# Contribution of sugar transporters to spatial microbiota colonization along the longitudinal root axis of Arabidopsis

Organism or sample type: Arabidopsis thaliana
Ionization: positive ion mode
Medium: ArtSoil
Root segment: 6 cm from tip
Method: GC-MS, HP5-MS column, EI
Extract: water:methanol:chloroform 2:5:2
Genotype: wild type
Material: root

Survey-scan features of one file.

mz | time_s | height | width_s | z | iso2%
82.531 | 441 | 5.3e3 | 1 | - | -
179.078 | 441 | 3.8e3 | 1 | - | -
150.067 | 441 | 3.2e3 | 1 | - | -
104.051 | 441 | 2.9e3 | 2 | - | -
70.066 | 444 | 9.2e3 | 2 | - | -
149.057 | 444 | 2.0e4 | 2 | - | -
248.991 | 444 | 1.8e4 | 1 | 1 | 27
207.034 | 444 | 1.5e4 | 1 | - | -
191.004 | 444 | 5.9e3 | 1 | 1 | 32
208.034 | 444 | 3.4e3 | 2 | - | -
205.021 | 444 | 2.9e3 | 1 | - | -
86.097 | 444 | 1.0e4 | 2 | - | -
131.038 | 444 | 6.9e3 | 13 | - | -
133.044 | 444 | 3.3e3 | 1 | - | -
299.069 | 444 | 2.7e3 | 2 | - | -
69.070 | 444 | 4.7e3 | 3 | - | -
97.102 | 445 | 5.9e3 | 1 | 1 | -
109.102 | 445 | 5.8e3 | 1 | 1 | -
68.062 | 445 | 3.9e3 | 2 | - | -
355.072 | 445 | 3.1e3 | 1 | 1 | 21
82.078 | 445 | 2.9e3 | 2 | - | -
95.086 | 445 | 2.8e3 | 2 | - | -
81.070 | 445 | 2.7e3 | 2 | - | -
67.055 | 445 | 6.2e3 | 2 | - | -
124.125 | 445 | 3.0e3 | 1 | - | -
89.042 | 446 | 5.6e3 | 2 | - | -
211.031 | 447 | 2.2e4 | 1 | 1 | -
256.073 | 447 | 1.7e4 | 1 | 1 | 9
195.007 | 447 | 1.5e4 | 1 | 1 | -
133.015 | 447 | 1.4e4 | 2 | - | -
281.054 | 447 | 1.4e4 | 1 | 1 | -
134.996 | 447 | 1.3e4 | 1 | - | -
98.008 | 447 | 1.1e4 | 1 | - | -
135.043 | 447 | 4.6e3 | 2 | - | -
115.005 | 447 | 4.2e3 | 2 | 1 | -
118.999 | 447 | 3.4e3 | 1 | - | -
120.984 | 447 | 3.3e3 | 1 | - | -
151.033 | 447 | 3.7e3 | 1 | - | -
136.985 | 447 | 2.9e3 | 1 | - | -
241.058 | 451 | 4.5e3 | 1 | - | -
184.042 | 451 | 2.1e4 | 2 | 1 | 5
134.045 | 451 | 1.8e4 | 2 | 1 | 4
130.070 | 451 | 1.0e4 | 30 | - | -
110.023 | 451 | 9.0e3 | 1 | 1 | -
187.092 | 451 | 2.6e3 | 1 | - | -
86.043 | 453 | 2.0e4 | 1 | 1 | 10
102.039 | 453 | 1.8e4 | 1 | - | -
119.077 | 453 | 1.6e4 | 1 | 1 | 5
146.083 | 453 | 1.5e4 | 1 | - | -
60.032 | 453 | 1.5e4 | 1 | - | -
104.055 | 453 | 1.4e4 | 1 | - | -
99.038 | 453 | 1.2e4 | 1 | - | -
171.079 | 453 | 8.3e3 | 1 | - | -
72.039 | 453 | 8.3e3 | 2 | - | -
61.022 | 453 | 7.5e3 | 1 | - | -
100.009 | 453 | 5.8e3 | 1 | - | -
116.049 | 453 | 5.4e3 | 1 | - | -
101.057 | 453 | 4.2e3 | 1 | - | -
105.063 | 453 | 3.9e3 | 1 | - | -
189.089 | 453 | 3.7e3 | 1 | - | -
100.056 | 453 | 3.1e3 | 1 | - | -
135.082 | 453 | 2.8e3 | 1 | - | -
162.079 | 453 | 7.9e3 | 1 | - | -
102.070 | 453 | 7.4e3 | 1 | - | -
176.094 | 453 | 3.2e3 | 1 | - | -
70.023 | 453 | 3.2e3 | 2 | - | -
131.044 | 453 | 4.9e3 | 1 | - | -
133.016 | 454 | 3.3e3 | 1 | - | -
211.002 | 454 | 1.7e4 | 2 | 1 | 9
253.049 | 454 | 5.7e3 | 1 | - | -
237.018 | 454 | 2.8e3 | 1 | - | -
172.063 | 456 | 6.4e3 | 1 | - | -
188.094 | 456 | 8.3e3 | 1 | 1 | 9
216.090 | 456 | 8.2e3 | 1 | 1 | -
131.038 | 456 | 5.3e3 | 17 | - | -
117.073 | 456 | 3.8e3 | 1 | - | -
71.086 | 456 | 1.0e4 | 1 | 1 | -
85.102 | 456 | 4.7e3 | 2 | - | -
70.077 | 456 | 2.8e3 | 2 | - | -
131.085 | 464 | 3.5e3 | 1 | - | -
117.074 | 467 | 9.9e3 | 3 | - | -
195.040 | 468 | 1.5e4 | 1 | 1 | -
127.025 | 468 | 1.1e4 | 2 | - | -
70.021 | 468 | 7.1e3 | 1 | - | -
198.030 | 468 | 6.6e3 | 1 | - | -
200.073 | 468 | 6.1e3 | 2 | - | -
100.023 | 468 | 5.8e3 | 1 | - | -
120.033 | 468 | 4.8e3 | 1 | - | -
88.055 | 468 | 3.9e3 | 1 | - | -
86.036 | 468 | 3.2e3 | 1 | - | -
60.026 | 468 | 2.2e4 | 1 | - | -
116.054 | 468 | 2.0e4 | 1 | - | -
91.037 | 468 | 1.8e4 | 1 | 1 | 7
107.019 | 468 | 1.5e4 | 2 | - | -
108.026 | 468 | 1.3e4 | 1 | - | -
61.012 | 468 | 1.1e4 | 2 | - | -
143.016 | 468 | 1.0e4 | 1 | - | -
88.021 | 468 | 9.5e3 | 1 | - | -
64.012 | 468 | 7.9e3 | 1 | - | -
80.998 | 468 | 6.4e3 | 1 | - | -
126.017 | 468 | 6.4e3 | 2 | - | -
232.045 | 468 | 6.2e3 | 1 | 1 | -
109.016 | 468 | 6.1e3 | 1 | - | -
227.060 | 468 | 5.4e3 | 1 | - | -
71.031 | 468 | 3.6e3 | 1 | - | -
158.065 | 468 | 3.3e3 | 1 | - | -
90.022 | 468 | 3.2e3 | 1 | - | -
204.010 | 468 | 3.1e3 | 1 | - | -
131.075 | 469 | 7.9e3 | 1 | - | -
248.991 | 470 | 3.1e3 | 2 | - | -
369.125 | 470 | 1.2e4 | 1 | 1 | 21
265.023 | 470 | 3.9e3 | 1 | - | -
207.035 | 471 | 3.8e3 | 2 | 1 | -
156.050 | 471 | 2.8e3 | 1 | 1 | -
144.122 | 472 | 2.2e4 | 1 | 1 | -
218.110 | 473 | 3.2e3 | 2 | - | -
169.033 | 475 | 5.6e3 | 1 | - | -
169.034 | 477 | 6.0e3 | 1 | 1 | -
227.117 | 478 | 4.3e3 | 2 | 1 | -
159.121 | 479 | 4.3e3 | 1 | - | -
285.050 | 482 | 2.8e3 | 1 | 1 | -
248.991 | 483 | 1.9e4 | 1 | 1 | 23
207.034 | 483 | 1.9e4 | 1 | 1 | 14
131.037 | 483 | 1.4e4 | 2 | - | -
74.047 | 483 | 1.3e4 | 2 | - | -
130.063 | 483 | 8.8e3 | 2 | - | -
173.061 | 483 | 8.1e3 | 1 | - | -
146.083 | 483 | 7.2e3 | 1 | - | -
99.038 | 483 | 7.0e3 | 2 | - | -
191.004 | 483 | 6.6e3 | 1 | - | -
133.043 | 483 | 6.1e3 | 2 | - | -
117.026 | 483 | 4.9e3 | 1 | - | -
150.055 | 483 | 4.3e3 | 2 | - | -
299.068 | 483 | 3.5e3 | 1 | 1 | -
100.021 | 483 | 3.4e3 | 2 | - | -
205.020 | 483 | 3.2e3 | 2 | - | -
171.079 | 483 | 1.8e4 | 2 | 1 | -
66.021 | 483 | 7.3e3 | 2 | - | -
132.035 | 483 | 5.9e3 | 1 | - | -
86.043 | 484 | 7.1e3 | 2 | - | -
100.057 | 484 | 3.2e3 | 1 | - | -
110.022 | 485 | 8.3e3 | 2 | 1 | -
155.045 | 485 | 6.2e3 | 2 | - | -
100.023 | 488 | 3.0e3 | 2 | - | -
248.078 | 488 | 4.1e3 | 2 | - | -
131.089 | 489 | 1.1e4 | 1 | - | -
117.074 | 489 | 1.5e4 | 1 | - | -
116.066 | 489 | 7.2e3 | 1 | - | -
101.043 | 489 | 5.6e3 | 2 | - | -
100.076 | 490 | 4.7e3 | 1 | - | -
89.042 | 490 | 4.0e3 | 2 | - | -
194.077 | 492 | 3.7e3 | 1 | - | -
110.023 | 492 | 1.5e4 | 1 | 1 | -
336.050 | 492 | 6.8e3 | 1 | 1 | 11
241.051 | 492 | 3.4e3 | 1 | - | -
184.040 | 496 | 3.0e3 | 2 | - | -
190.173 | 497 | 4.8e3 | 2 | 1 | -
91.055 | 497 | 2.7e3 | 2 | - | -
74.048 | 499 | 6.0e3 | 3 | - | -
144.050 | 499 | 5.9e3 | 2 | - | -
130.034 | 499 | 4.4e3 | 1 | - | -
219.113 | 499 | 3.5e3 | 2 | - | -
118.052 | 499 | 2.9e3 | 1 | - | -
159.073 | 499 | 2.7e3 | 1 | - | -
131.040 | 499 | 5.6e3 | 1 | - | -
100.023 | 499 | 3.1e3 | 2 | - | -
73.125 | 499 | 2.8e3 | 3 | 1 | -
88.059 | 499 | 2.8e3 | 2 | - | -
85.102 | 500 | 4.2e3 | 2 | 1 | -
71.086 | 500 | 4.0e3 | 2 | - | -
129.039 | 500 | 6.0e3 | 1 | - | -
131.049 | 500 | 5.5e3 | 1 | - | -
201.133 | 500 | 1.5e4 | 1 | 1 | -
228.069 | 502 | 5.9e3 | 1 | - | -
110.023 | 502 | 3.8e3 | 2 | - | -
131.088 | 503 | 6.2e3 | 1 | - | -
131.087 | 505 | 3.9e3 | 1 | - | -
143.087 | 505 | 3.0e3 | 1 | - | -
133.050 | 506 | 5.3e3 | 2 | - | -
86.043 | 507 | 1.6e4 | 2 | 1 | -
100.058 | 507 | 1.3e4 | 2 | - | -
131.041 | 507 | 5.5e3 | 1 | - | -
262.149 | 507 | 4.1e3 | 2 | - | -
73.125 | 507 | 2.8e3 | 2 | - | -
74.048 | 507 | 6.0e3 | 2 | - | -
262.150 | 507 | 3.1e3 | 1 | - | -
259.082 | 507 | 3.8e3 | 2 | 1 | -
158.137 | 510 | 8.2e3 | 1 | 1 | -
71.086 | 511 | 9.0e3 | 2 | - | -
85.102 | 511 | 6.0e3 | 2 | - | -
69.070 | 511 | 2.9e3 | 3 | - | -
263.134 | 512 | 5.8e3 | 1 | - | -
154.991 | 512 | 5.1e3 | 2 | - | -
88.034 | 512 | 3.8e3 | 2 | - | -
210.027 | 512 | 2.2e4 | 1 | - | -
175.063 | 512 | 2.0e4 | 1 | - | -
106.971 | 512 | 2.0e4 | 1 | - | -
71.032 | 512 | 1.9e4 | 1 | - | -
159.067 | 512 | 1.8e4 | 1 | 1 | -
70.024 | 512 | 1.7e4 | 1 | - | -
116.065 | 512 | 1.6e4 | 1 | - | -
85.048 | 512 | 1.5e4 | 1 | - | -
373.095 | 512 | 1.5e4 | 1 | 1 | 22
113.037 | 512 | 1.4e4 | 1 | - | -
87.063 | 512 | 1.4e4 | 1 | - | -
181.959 | 512 | 1.4e4 | 1 | - | -
88.954 | 512 | 1.3e4 | 1 | - | -
130.073 | 512 | 1.3e4 | 2 | - | -
91.055 | 512 | 1.0e4 | 1 | - | -
165.052 | 512 | 9.8e3 | 1 | - | -
177.990 | 512 | 9.5e3 | 2 | - | -
133.262 | 512 | 9.4e3 | 1 | - | -
107.015 | 512 | 8.1e3 | 1 | - | -
174.091 | 512 | 7.4e3 | 1 | - | -
165.968 | 512 | 6.6e3 | 2 | - | -
128.067 | 512 | 6.5e3 | 1 | - | -
164.064 | 512 | 6.2e3 | 1 | - | -
154.989 | 512 | 6.2e3 | 2 | - | -
103.999 | 512 | 5.7e3 | 1 | - | -
178.076 | 512 | 5.7e3 | 1 | - | -
87.025 | 512 | 5.0e3 | 1 | - | -
176.066 | 512 | 4.7e3 | 1 | - | -
162.055 | 512 | 4.5e3 | 1 | - | -
237.057 | 512 | 3.8e3 | 2 | - | -
241.054 | 512 | 3.6e3 | 1 | - | -
106.017 | 512 | 3.2e3 | 1 | - | -
62.013 | 512 | 3.1e3 | 2 | - | -
224.065 | 512 | 3.1e3 | 1 | - | -
153.016 | 512 | 2.4e4 | 1 | - | -
135.998 | 512 | 2.3e4 | 1 | - | -
196.990 | 512 | 2.2e4 | 1 | - | -
228.041 | 512 | 2.0e4 | 1 | - | -
76.031 | 512 | 1.8e4 | 1 | - | -
122.970 | 512 | 1.7e4 | 1 | - | -
318.096 | 512 | 1.7e4 | 1 | - | -
148.175 | 512 | 1.5e4 | 2 | - | -
145.052 | 512 | 1.4e4 | 1 | - | -
60.033 | 512 | 1.3e4 | 1 | - | -
223.080 | 512 | 1.3e4 | 1 | - | -
239.071 | 512 | 1.2e4 | 1 | 1 | -
195.999 | 512 | 1.2e4 | 1 | - | -
119.999 | 512 | 1.2e4 | 1 | - | -
229.035 | 512 | 1.1e4 | 1 | - | -
103.972 | 512 | 9.2e3 | 1 | - | -
175.008 | 512 | 8.1e3 | 1 | - | -
66.022 | 512 | 7.6e3 | 2 | - | -
137.978 | 512 | 7.3e3 | 1 | - | -
160.989 | 512 | 7.2e3 | 1 | - | -
175.983 | 512 | 7.2e3 | 2 | - | -
179.976 | 512 | 7.1e3 | 2 | - | -
101.996 | 512 | 7.1e3 | 1 | - | -
138.985 | 512 | 6.8e3 | 2 | - | -
90.944 | 512 | 6.7e3 | 1 | - | -
251.988 | 512 | 6.0e3 | 1 | - | -
125.999 | 512 | 5.7e3 | 1 | - | -
238.980 | 512 | 5.6e3 | 1 | - | -
306.957 | 512 | 5.6e3 | 2 | - | -
297.060 | 512 | 5.4e3 | 2 | - | -
121.987 | 512 | 5.4e3 | 1 | - | -
63.002 | 512 | 4.3e3 | 1 | - | -
198.975 | 512 | 3.7e3 | 1 | - | -
108.956 | 512 | 3.5e3 | 2 | - | -
99.027 | 512 | 3.5e3 | 2 | - | -
197.989 | 512 | 3.2e3 | 1 | - | -
158.977 | 512 | 3.1e3 | 1 | - | -
96.006 | 512 | 2.7e3 | 1 | - | -
154.013 | 512 | 2.7e3 | 2 | - | -
314.646 | 512 | 2.7e3 | 1 | - | -
308.961 | 512 | 5.4e3 | 2 | - | -
175.063 | 515 | 3.0e3 | 1 | - | -
131.031 | 516 | 5.8e3 | 1 | 1 | -
173.065 | 516 | 6.2e3 | 1 | 1 | -
129.074 | 516 | 4.6e3 | 2 | - | -
101.043 | 516 | 3.5e3 | 2 | - | -
71.086 | 517 | 2.9e3 | 2 | 1 | -
181.010 | 518 | 1.2e4 | 1 | 1 | -
154.994 | 518 | 1.0e4 | 1 | 1 | 6
163.000 | 518 | 5.4e3 | 2 | - | -
136.983 | 518 | 3.2e3 | 2 | - | -
164.982 | 518 | 2.6e3 | 1 | - | -
228.069 | 519 | 3.5e3 | 1 | 1 | -
183.049 | 520 | 3.4e3 | 1 | - | -
341.022 | 521 | 5.9e3 | 2 | 1 | 29
429.093 | 521 | 3.2e3 | 2 | - | -
231.089 | 522 | 9.8e3 | 1 | 1 | 10
78.033 | 522 | 1.7e4 | 2 | - | -
106.030 | 522 | 8.6e3 | 2 | - | -
136.059 | 522 | 2.1e4 | 2 | 1 | 4
130.070 | 524 | 1.9e4 | 2 | - | -
117.074 | 524 | 1.0e4 | 1 | - | -
131.043 | 524 | 7.3e3 | 2 | - | -
146.100 | 524 | 5.6e3 | 2 | - | -
220.116 | 524 | 2.7e3 | 1 | - | -
219.113 | 525 | 9.8e3 | 2 | - | -
158.137 | 525 | 5.7e3 | 1 | 1 | -
132.050 | 525 | 3.9e3 | 2 | - | -
71.086 | 525 | 3.1e3 | 2 | - | -
131.039 | 526 | 4.1e3 | 1 | - | -
142.105 | 527 | 3.0e3 | 1 | - | -
430.094 | 528 | 3.2e3 | 2 | - | -
342.021 | 528 | 4.2e3 | 2 | - | -
69.070 | 528 | 2.9e3 | 2 | - | -
248.133 | 534 | 2.1e4 | 1 | 1 | -
86.043 | 534 | 1.2e4 | 1 | 1 | -
276.129 | 534 | 7.4e3 | 2 | - | -
100.059 | 534 | 6.8e3 | 1 | - | -
133.049 | 534 | 6.3e3 | 2 | - | -
69.070 | 534 | 2.9e3 | 2 | - | -
129.038 | 535 | 6.7e3 | 2 | - | -
172.057 | 535 | 6.6e3 | 2 | - | -
150.055 | 535 | 4.2e3 | 1 | - | -
173.063 | 535 | 3.3e3 | 2 | - | -
247.084 | 535 | 1.4e4 | 1 | - | -
133.016 | 535 | 3.7e3 | 2 | - | -
207.035 | 538 | 2.2e4 | 1 | 1 | 16
345.018 | 538 | 1.5e4 | 2 | 1 | 8
310.974 | 538 | 1.4e4 | 1 | - | -
433.090 | 538 | 1.3e4 | 2 | 1 | 8
191.003 | 538 | 1.0e4 | 2 | - | -
267.003 | 538 | 9.2e3 | 2 | 1 | 24
248.990 | 538 | 8.0e3 | 2 | 1 | -
359.033 | 538 | 5.7e3 | 2 | 1 | 30
133.047 | 538 | 5.5e3 | 1 | - | -
117.024 | 538 | 4.6e3 | 2 | - | -
323.009 | 538 | 4.5e3 | 1 | 1 | -
397.030 | 538 | 4.3e3 | 1 | 1 | -
222.939 | 538 | 4.0e3 | 1 | 1 | -
328.986 | 538 | 3.9e3 | 1 | - | -
308.967 | 538 | 3.3e3 | 2 | - | -
312.971 | 538 | 3.1e3 | 2 | 1 | -
339.016 | 538 | 3.0e3 | 2 | - | -
265.008 | 538 | 2.9e3 | 2 | - | -
251.974 | 538 | 2.9e3 | 1 | - | -
399.040 | 538 | 2.9e3 | 1 | - | -
205.019 | 538 | 2.8e3 | 1 | - | -
263.007 | 538 | 2.8e3 | 1 | - | -
250.974 | 538 | 1.0e4 | 2 | - | -
413.062 | 538 | 9.0e3 | 2 | 1 | 32
131.037 | 538 | 7.8e3 | 5 | 1 | -
294.943 | 538 | 7.8e3 | 1 | 1 | -
311.974 | 538 | 4.7e3 | 1 | - | -
193.002 | 538 | 4.1e3 | 1 | - | -
252.983 | 538 | 3.8e3 | 1 | - | -
236.957 | 538 | 3.7e3 | 1 | 1 | -
312.973 | 538 | 3.3e3 | 2 | - | -
380.998 | 538 | 3.2e3 | 2 | 1 | -
69.069 | 540 | 3.6e3 | 2 | - | -
72.040 | 540 | 3.0e3 | 2 | - | -
184.042 | 541 | 2.3e4 | 1 | 1 | 7
112.055 | 541 | 1.8e4 | 1 | 1 | -
90.036 | 541 | 1.3e4 | 1 | - | -
78.025 | 541 | 1.2e4 | 1 | - | -
110.023 | 541 | 1.1e4 | 1 | - | -
267.115 | 541 | 9.3e3 | 1 | 1 | -
60.026 | 541 | 8.2e3 | 1 | - | -
132.064 | 541 | 7.5e3 | 1 | - | -
71.086 | 541 | 5.9e3 | 1 | 1 | -
223.103 | 541 | 4.2e3 | 1 | - | -
120.063 | 541 | 3.4e3 | 1 | - | -
107.019 | 541 | 3.0e3 | 42 | - | -
118.049 | 541 | 3.0e3 | 2 | - | -
150.054 | 541 | 2.9e3 | 2 | - | -
85.102 | 541 | 2.9e3 | 2 | - | -
224.110 | 541 | 1.6e4 | 1 | 1 | -
108.027 | 541 | 6.8e3 | 1 | 1 | -
185.111 | 541 | 3.9e3 | 1 | - | -
223.100 | 541 | 3.9e3 | 1 | - | -
63.007 | 541 | 3.6e3 | 2 | - | -
254.115 | 541 | 3.1e3 | 1 | 1 | -
84.044 | 541 | 3.0e3 | 1 | - | -
64.013 | 541 | 2.8e3 | 2 | - | -
204.102 | 541 | 2.8e3 | 1 | - | -
180.050 | 542 | 2.6e3 | 1 | - | -
202.073 | 549 | 3.8e3 | 1 | - | -
110.022 | 549 | 2.8e3 | 2 | - | -
227.083 | 549 | 1.7e4 | 1 | - | -
100.058 | 549 | 4.3e3 | 1 | - | -
186.057 | 549 | 3.7e3 | 1 | - | -
292.136 | 550 | 1.1e4 | 1 | 1 | 16
133.048 | 550 | 3.4e3 | 2 | - | -
205.108 | 550 | 3.1e3 | 1 | 1 | -
189.078 | 550 | 1.4e4 | 1 | 1 | 12
117.037 | 550 | 2.9e3 | 2 | - | -
341.021 | 551 | 4.0e3 | 2 | 1 | 19
285.108 | 552 | 8.5e3 | 1 | 1 | 11
184.042 | 552 | 2.0e4 | 1 | 1 | 5
134.044 | 552 | 1.5e4 | 2 | 1 | 4
174.114 | 552 | 3.6e3 | 1 | - | -
86.043 | 552 | 2.9e3 | 1 | - | -
99.027 | 554 | 4.5e3 | 2 | - | -
256.106 | 554 | 3.1e3 | 1 | - | -
241.084 | 554 | 7.2e3 | 1 | 1 | 11
255.099 | 554 | 4.8e3 | 2 | - | -
143.054 | 555 | 4.6e3 | 1 | - | -
133.016 | 555 | 2.7e3 | 1 | - | -
341.020 | 556 | 2.9e3 | 2 | - | -
221.086 | 560 | 1.5e4 | 1 | 1 | 12
267.002 | 560 | 7.9e3 | 2 | - | -
355.074 | 560 | 7.2e3 | 2 | - | -
443.145 | 560 | 6.8e3 | 1 | 1 | 31
